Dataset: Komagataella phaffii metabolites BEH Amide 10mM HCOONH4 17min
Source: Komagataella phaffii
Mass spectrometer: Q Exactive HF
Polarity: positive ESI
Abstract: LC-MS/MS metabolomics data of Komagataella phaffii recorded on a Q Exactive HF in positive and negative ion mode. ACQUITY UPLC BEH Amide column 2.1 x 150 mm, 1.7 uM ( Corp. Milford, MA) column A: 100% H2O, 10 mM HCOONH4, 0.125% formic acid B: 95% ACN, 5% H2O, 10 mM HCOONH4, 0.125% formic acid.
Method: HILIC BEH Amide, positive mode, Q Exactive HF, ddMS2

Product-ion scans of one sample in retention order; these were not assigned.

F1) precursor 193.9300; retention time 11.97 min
1. 135.044 ... 1.00
2. 188.925 ... 0.94
3. 193.930 ... 0.67
4. 170.914 ... 0.30
5. 58.065 ... 0.29
6. 149.060 ... 0.07
7. 120.105 ... 0.05
8. 68.957 ... 0.05
9. 167.927 ... 0.05

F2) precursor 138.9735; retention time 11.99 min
1. 138.973 ... 1.00
2. 121.040 ... 0.13
3. 90.952 ... 0.11
4. 80.929 ... 0.07
5. 69.000 ... 0.06
6. 102.008 ... 0.06
7. 131.832 ... 0.05

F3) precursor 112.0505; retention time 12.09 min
1. 112.051 ... 1.00
2. 95.024 ... 0.23

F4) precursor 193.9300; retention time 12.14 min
1. 135.044 ... 1.00
2. 188.925 ... 0.71
3. 193.930 ... 0.54
4. 58.065 ... 0.28
5. 170.914 ... 0.20
6. 108.961 ... 0.07
7. 167.888 ... 0.06
8. 133.898 ... 0.05
9. 69.049 ... 0.05
10. 80.051 ... 0.05

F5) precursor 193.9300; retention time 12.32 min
1. 135.044 ... 1.00
2. 188.925 ... 0.69
3. 193.930 ... 0.53
4. 58.065 ... 0.27
5. 170.914 ... 0.09
6. 52.979 ... 0.07
7. 151.889 ... 0.06
8. 71.887 ... 0.06
9. 142.924 ... 0.06
10. 174.055 ... 0.05

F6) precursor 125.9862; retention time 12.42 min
1. 84.960 ... 1.00
2. 102.970 ... 0.14
3. 84.081 ... 0.05
4. 51.064 ... 0.04
5. 68.889 ... 0.03

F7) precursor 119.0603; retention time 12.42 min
1. 119.060 ... 1.00
2. 59.069 ... 0.21
3. 60.077 ... 0.18
4. 58.065 ... 0.11
5. 59.073 ... 0.10
6. 68.964 ... 0.10
7. 63.897 ... 0.10
8. 80.951 ... 0.10
9. 92.001 ... 0.09
10. 63.905 ... 0.09

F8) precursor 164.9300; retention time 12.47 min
1. 164.930 ... 1.00
2. 59.049 ... 0.17
3. 62.982 ... 0.16
4. 103.076 ... 0.13
5. 83.060 ... 0.12
6. 124.087 ... 0.08
7. 96.988 ... 0.07
8. 95.980 ... 0.07
9. 148.087 ... 0.06
10. 89.060 ... 0.06
11. 59.061 ... 0.05

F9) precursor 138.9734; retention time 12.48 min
1. 138.974 ... 1.00
2. 121.040 ... 0.11
3. 90.952 ... 0.11
4. 63.901 ... 0.06
5. 50.076 ... 0.05

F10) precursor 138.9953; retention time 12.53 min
1. 121.040 ... 1.00
2. 90.952 ... 0.49
3. 125.081 ... 0.45
4. 70.029 ... 0.40
5. 69.924 ... 0.38

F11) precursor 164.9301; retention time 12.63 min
1. 164.930 ... 1.00
2. 62.982 ... 0.19
3. 59.049 ... 0.14
4. 83.060 ... 0.11
5. 89.060 ... 0.09
6. 103.075 ... 0.07
7. 81.002 ... 0.06
8. 124.088 ... 0.06
9. 140.887 ... 0.06

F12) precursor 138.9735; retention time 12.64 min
1. 138.973 ... 1.00
2. 121.039 ... 0.32
3. 90.952 ... 0.12

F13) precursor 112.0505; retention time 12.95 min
1. 112.050 ... 1.00
2. 95.024 ... 0.20
3. 103.629 ... 0.06
4. 77.688 ... 0.06
5. 66.419 ... 0.06
6. 77.722 ... 0.05
7. 104.513 ... 0.05
8. 69.005 ... 0.05
9. 55.227 ... 0.05
10. 101.687 ... 0.05
11. 106.255 ... 0.05
12. 57.363 ... 0.05

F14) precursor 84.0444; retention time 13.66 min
1. 84.044 ... 1.00
2. 56.050 ... 0.22
3. 54.010 ... 0.04

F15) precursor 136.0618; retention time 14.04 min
1. 136.062 ... 1.00
2. 54.032 ... 0.04

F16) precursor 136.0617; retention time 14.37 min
1. 136.062 ... 1.00
2. 81.117 ... 0.04
3. 55.992 ... 0.04

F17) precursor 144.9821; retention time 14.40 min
1. 121.966 ... 1.00
2. 62.929 ... 0.16
3. 120.111 ... 0.05

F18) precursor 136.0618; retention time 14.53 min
1. 136.062 ... 1.00
2. 91.054 ... 0.05
3. 55.045 ... 0.04

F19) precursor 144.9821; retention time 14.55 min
1. 121.966 ... 1.00
2. 62.929 ... 0.19
3. 144.982 ... 0.08
4. 88.054 ... 0.05

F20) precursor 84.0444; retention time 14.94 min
1. 84.044 ... 1.00
2. 56.050 ... 0.16
3. 71.687 ... 0.03
4. 77.497 ... 0.03
5. 53.233 ... 0.03
6. 73.433 ... 0.03
7. 71.723 ... 0.02

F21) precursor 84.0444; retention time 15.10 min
1. 84.044 ... 1.00
2. 56.050 ... 0.15
3. 78.002 ... 0.03

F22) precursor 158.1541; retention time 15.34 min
1. 158.154 ... 1.00
2. 102.091 ... 0.34

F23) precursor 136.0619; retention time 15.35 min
1. 136.062 ... 1.00
2. 121.088 ... 0.05

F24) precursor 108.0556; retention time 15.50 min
1. 108.056 ... 1.00
2. 93.057 ... 0.16
3. 81.045 ... 0.10
4. 68.906 ... 0.06
5. 87.915 ... 0.06
6. 96.040 ... 0.06
7. 52.982 ... 0.06
8. 92.034 ... 0.06
9. 80.090 ... 0.06

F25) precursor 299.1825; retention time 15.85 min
1. 299.183 ... 1.00
2. 240.232 ... 0.15
3. 99.092 ... 0.10
4. 100.076 ... 0.09
5. 131.019 ... 0.06
6. 285.921 ... 0.06
7. 66.068 ... 0.05

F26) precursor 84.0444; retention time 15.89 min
1. 84.044 ... 1.00
2. 56.050 ... 0.24

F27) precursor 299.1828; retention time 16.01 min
1. 299.183 ... 1.00
2. 99.092 ... 0.17
3. 80.926 ... 0.08
4. 268.786 ... 0.07
5. 167.973 ... 0.06
6. 68.065 ... 0.06
7. 61.888 ... 0.06
8. 160.912 ... 0.06
9. 60.084 ... 0.06
10. 135.868 ... 0.05

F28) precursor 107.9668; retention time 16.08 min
1. 93.057 ... 1.00
2. 80.973 ... 0.46
3. 71.078 ... 0.37

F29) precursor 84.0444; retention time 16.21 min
1. 84.044 ... 1.00
2. 56.050 ... 0.17

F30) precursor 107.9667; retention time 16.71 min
1. 81.045 ... 1.00
2. 80.049 ... 0.47
3. 93.057 ... 0.42
4. 65.906 ... 0.34

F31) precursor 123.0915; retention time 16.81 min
1. 123.092 ... 1.00
2. 80.049 ... 0.21
3. 96.044 ... 0.11
4. 81.070 ... 0.11
